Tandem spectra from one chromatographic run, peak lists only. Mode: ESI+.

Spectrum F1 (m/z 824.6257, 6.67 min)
184.0732 18
766.5699 100

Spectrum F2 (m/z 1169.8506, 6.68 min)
184.0725 16
731.6042 17
734.5565 31
735.5695 18
742.5825 6
758.5532 6
758.5781 8
759.5651 10
766.5718 10
772.5690 14
772.5994 14
773.5826 13
784.5825 63
785.5851 69
786.5825 23
796.5739 10
797.5830 14
806.5718 8
808.5721 9
808.6000 10
810.6139 7
1169.8456 100

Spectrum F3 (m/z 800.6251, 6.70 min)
184.0735 20
742.5717 100
772.5842 5
773.5827 4

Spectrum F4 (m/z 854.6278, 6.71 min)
184.0728 12
796.5821 100
854.6335 22

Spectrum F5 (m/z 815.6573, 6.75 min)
184.0721 25
185.0747 2
186.0781 2
573.4446 1
610.5131 1
630.5519 3
632.5180 1
756.4809 2
756.5090 1
757.6152 29
797.6442 2
797.6794 1
815.6469 100

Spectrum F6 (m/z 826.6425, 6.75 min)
184.0727 13
768.5861 100
826.6326 18

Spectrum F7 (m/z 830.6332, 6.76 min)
184.0724 17
647.4936 4
771.4963 3
772.5797 100
830.6353 34

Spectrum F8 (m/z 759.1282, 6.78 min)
124.9993 3
184.0734 100
185.0766 12

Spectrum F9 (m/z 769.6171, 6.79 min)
184.0733 47
185.0763 8
628.5333 3
760.5806 100
761.5844 93
762.5858 9

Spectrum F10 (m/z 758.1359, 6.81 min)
125.0002 2
184.0732 100
185.0762 4

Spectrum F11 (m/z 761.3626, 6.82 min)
86.0982 4
125.0004 9
184.0733 100
184.9629 5
185.0759 32
496.3375 3
497.3417 3
578.5201 2
759.1418 14

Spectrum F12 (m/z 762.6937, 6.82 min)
86.0978 3
125.0000 6
184.0730 100
185.0760 57
186.0777 31
385.2740 2
497.3411 2
498.3434 2
760.1384 12

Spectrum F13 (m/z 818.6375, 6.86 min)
184.0732 16
760.5810 100

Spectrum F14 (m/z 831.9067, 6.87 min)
184.0726 47
185.0765 5
773.5162 2
773.5834 16
810.5933 100
811.6003 93
812.6024 12

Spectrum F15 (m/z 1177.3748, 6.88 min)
184.0727 9
760.5769 100
761.5820 16
762.5771 3
782.5652 5
783.5646 5
784.5776 4
786.6009 2
799.6005 3
808.5835 2
810.5941 6
811.6099 4
832.5762 3
833.5805 3
834.5917 50
835.6001 4
1177.3634 9

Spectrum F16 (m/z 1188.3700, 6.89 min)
184.0721 19
748.5793 10
760.5808 100
761.5831 30
769.5975 8
770.5920 11
771.6097 14
772.5930 9
782.5620 68
783.5656 9
786.5941 28
787.5974 17
794.6096 11
795.6096 14
810.5918 25
811.5769 7
820.6211 12
821.6178 9
832.5834 7
834.5948 40
856.5842 42
1188.3678 59

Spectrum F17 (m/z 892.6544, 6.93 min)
184.0728 10
834.5956 100
892.6492 17

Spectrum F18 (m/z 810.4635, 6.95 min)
86.0980 5
125.0004 10
184.0730 100
184.8502 4
184.9631 8
185.0700 4
185.1689 4
506.3579 3
524.3688 9
526.3248 4
627.5281 3
807.9954 25

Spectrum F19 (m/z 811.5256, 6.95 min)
86.0980 3
125.0002 8
184.0732 100
185.0760 40
524.3694 3
525.3737 3
808.9948 16

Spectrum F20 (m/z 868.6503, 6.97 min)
184.0731 11
810.5970 100
868.6484 16

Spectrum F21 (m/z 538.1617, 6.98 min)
147.0650 7
149.0625 2
221.0835 3
236.2361 3
264.2682 14
281.0507 29
282.0522 14
282.2812 2
283.0489 40
301.0568 4
326.9632 5
327.9673 3
328.9626 9
342.0198 3
343.0182 6
415.0377 2
416.0336 4
417.0336 19
505.1071 32
520.5046 18
521.1357 23
538.1619 100

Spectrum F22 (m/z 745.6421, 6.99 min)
184.0735 100
603.5325 7
604.5359 97
727.6109 4

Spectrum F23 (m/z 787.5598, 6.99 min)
86.0980 4
125.0003 10
184.0731 100
184.8504 3
184.9630 7
185.0757 36
524.3671 4
525.3719 5
604.5345 3
785.0725 23

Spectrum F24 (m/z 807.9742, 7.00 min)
184.0734 48
185.0764 5
625.5126 3
749.5084 4
786.5972 89
787.6004 100
788.6033 23

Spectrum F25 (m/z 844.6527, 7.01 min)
184.0734 12
786.5964 100
844.6499 14

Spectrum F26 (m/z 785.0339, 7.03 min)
124.9998 3
184.0729 100
185.0774 8
760.5782 7
761.5811 4
782.5596 6

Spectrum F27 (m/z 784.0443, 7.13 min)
124.9999 2
184.0736 100
185.0768 6
600.5023 3
760.5766 2
762.6022 3
774.6013 4
775.5952 4

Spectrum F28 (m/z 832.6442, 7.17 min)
184.0729 16
649.5130 6
773.5060 7
774.5972 100
812.6163 8
813.6187 3

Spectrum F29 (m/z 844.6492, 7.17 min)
184.0733 12
786.5966 100
844.6462 18

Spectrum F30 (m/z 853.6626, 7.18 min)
184.0728 13
794.5972 10
795.6030 100
836.6091 3

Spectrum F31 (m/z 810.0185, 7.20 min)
124.9986 2
184.0728 100
616.1767 6
626.5186 3
787.5950 3
807.9793 2

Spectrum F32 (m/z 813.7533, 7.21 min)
86.0979 3
125.0000 8
184.0727 100
185.0757 43
524.3658 3
525.3733 4
630.5516 2
811.0050 18

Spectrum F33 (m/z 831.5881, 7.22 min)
184.0739 13
185.0765 4
506.3615 8
507.3569 1
528.3415 9
629.5358 1
629.5602 3
648.5499 1
678.4749 1
689.4570 5
690.2776 2
772.5583 3
773.5926 11
773.6396 3
786.6016 1
791.4838 1
810.5936 1
812.6083 5
812.6384 2
813.6192 17
829.0125 1
831.5856 100

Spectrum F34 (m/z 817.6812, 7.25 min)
184.0734 29
758.5085 6
759.5604 9
759.6326 100

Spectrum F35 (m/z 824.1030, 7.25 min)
124.9998 3
184.0724 100
185.0772 4
186.0768 2
629.5350 4
651.5315 8
652.5397 10
765.6085 3
766.5884 4
775.5124 8
776.5258 5
794.6106 3
812.6138 69
813.6206 51
813.6707 2
814.5986 2
815.5878 2
818.5901 3
824.1046 19

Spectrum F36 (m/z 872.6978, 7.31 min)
184.0727 10
185.0754 2
813.6130 12
814.6170 100

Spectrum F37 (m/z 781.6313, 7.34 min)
184.0735 12
389.3031 3
598.5516 56
612.5360 4
640.5644 29
722.5435 100
762.5999 3

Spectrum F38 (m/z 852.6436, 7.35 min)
184.0732 16
792.5131 2
794.6021 100
852.6418 37

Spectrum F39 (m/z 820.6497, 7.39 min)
184.0729 25
762.5956 100

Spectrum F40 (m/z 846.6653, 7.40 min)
184.0734 12
788.6107 100
846.6588 17

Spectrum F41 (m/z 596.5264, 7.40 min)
135.1189 3
237.2198 2
263.2434 2
297.2442 4
299.2552 47
311.2566 17
313.2768 4
325.2740 13
337.2752 34
339.2865 4
561.4820 100
579.4958 9
596.5188 42

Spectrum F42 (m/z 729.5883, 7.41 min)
263.2356 2
294.3125 4
295.3187 4
307.2958 7
308.3039 5
337.2724 100
338.2759 97
339.2885 6
340.2908 7
390.2714 3
391.2792 4
392.2901 53
393.2937 48
460.2791 5
461.2839 7
467.3305 3
570.5327 3
587.5398 4
588.5400 56
711.5474 8

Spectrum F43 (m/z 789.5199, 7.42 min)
86.0980 3
125.0003 8
184.0731 100
185.0758 41
524.3692 3
525.3707 4
787.0805 16

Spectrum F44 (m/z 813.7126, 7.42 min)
124.9999 4
184.0730 100
185.0764 35
186.0779 10
795.6577 6
811.0211 6

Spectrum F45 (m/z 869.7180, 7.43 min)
184.0728 19
811.5796 4
811.6620 100
869.7094 12

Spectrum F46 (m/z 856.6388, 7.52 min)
184.0726 15
796.6380 1
797.6180 3
798.6251 41
856.6370 100

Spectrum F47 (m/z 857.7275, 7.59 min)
184.0732 16
798.6318 2
799.6559 100

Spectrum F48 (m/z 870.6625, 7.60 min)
184.0728 11
811.5652 2
812.6134 100
870.6548 29

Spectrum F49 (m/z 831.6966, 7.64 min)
184.0730 38
773.6479 97
831.6910 100

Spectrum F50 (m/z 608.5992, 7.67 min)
59.0623 15
313.2694 13
337.2728 7
341.3188 3
384.1434 4
439.2000 6
439.2184 4
440.2066 17
495.2444 2
495.2690 13
496.2704 37
550.4241 4
550.5433 2
551.3292 3
552.3277 39
552.3642 2
573.4747 9
573.5037 5
591.3395 3
591.4551 2
591.5023 6
608.6052 100

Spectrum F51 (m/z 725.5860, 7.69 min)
59.0628 18
361.2652 2
495.2637 2
496.2690 5
497.2669 6
542.4905 2
552.3098 3
552.3344 3
553.3217 5
584.5011 2
592.4885 3
608.3983 9
609.3994 9
609.4209 2
621.0141 4
664.4341 5
664.4575 8
665.4565 55
666.4743 6
666.4956 3
667.4731 12
725.5873 100

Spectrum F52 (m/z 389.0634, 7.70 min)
116.9678 25
134.9801 3
195.0363 100
371.0553 20
389.0688 7

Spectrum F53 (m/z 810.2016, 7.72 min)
146.9821 2
184.0730 52
439.2050 2
495.2678 6
551.3312 3
605.5460 3
616.1727 100
616.4993 7
626.5801 4
627.5308 13
627.5718 3
751.5198 22
810.2005 81

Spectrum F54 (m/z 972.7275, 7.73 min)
264.2673 12
612.6031 11
614.6353 4
630.6105 90
648.6230 11
810.6683 2
954.7181 100
972.7268 98

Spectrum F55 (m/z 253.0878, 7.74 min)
59.0632 40
88.9379 2
114.9521 2
116.9681 61
134.9779 5
152.9895 2
195.0356 100
253.0883 11

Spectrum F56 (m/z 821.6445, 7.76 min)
184.0731 4
185.0757 1
638.5807 10
762.5720 21
763.5954 25
819.0027 1
821.6437 100

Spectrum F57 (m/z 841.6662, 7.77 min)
184.0734 100
185.0769 11
782.5665 8
783.5687 95
838.9489 4

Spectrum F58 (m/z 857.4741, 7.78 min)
184.0735 17
195.0360 10
799.6597 100
857.4799 15

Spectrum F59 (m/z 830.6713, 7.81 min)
184.0739 17
385.2740 8
446.3394 4
689.5815 3
772.6139 100
813.6741 2

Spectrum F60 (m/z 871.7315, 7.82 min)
184.0737 18
813.6772 100
871.7302 13

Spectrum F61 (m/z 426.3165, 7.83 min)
79.0544 1
86.0967 1
104.1105 1
118.9190 3
136.9298 2
162.9468 20
180.9521 1
184.0741 2
222.0219 4
222.0363 1
240.0367 1
264.2685 18
265.2801 1
285.6848 3
294.1974 1
374.3745 3
387.7706 3
396.7726 2
404.3170 1
417.3135 23
426.3199 100

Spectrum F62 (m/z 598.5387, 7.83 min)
299.2563 16
311.2617 3
313.2712 10
325.2725 12
327.2859 4
339.2885 16
563.4986 100
581.5196 8
598.5347 24

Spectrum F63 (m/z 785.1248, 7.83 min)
184.0733 100
602.5227 3
604.5840 4
642.5773 3
726.4789 2
726.5056 2
760.5923 6
760.6260 3
782.5659 4

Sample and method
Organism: Homo sapiens
Study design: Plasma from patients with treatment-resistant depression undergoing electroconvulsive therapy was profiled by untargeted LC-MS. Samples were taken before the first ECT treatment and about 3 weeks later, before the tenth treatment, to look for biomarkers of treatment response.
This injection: material: blood plasma; method: QTOF positive mode; time: baseline before first ECT; treatment: electroconvulsive therapy; clinical group: treatment-resistant depression
Dataset: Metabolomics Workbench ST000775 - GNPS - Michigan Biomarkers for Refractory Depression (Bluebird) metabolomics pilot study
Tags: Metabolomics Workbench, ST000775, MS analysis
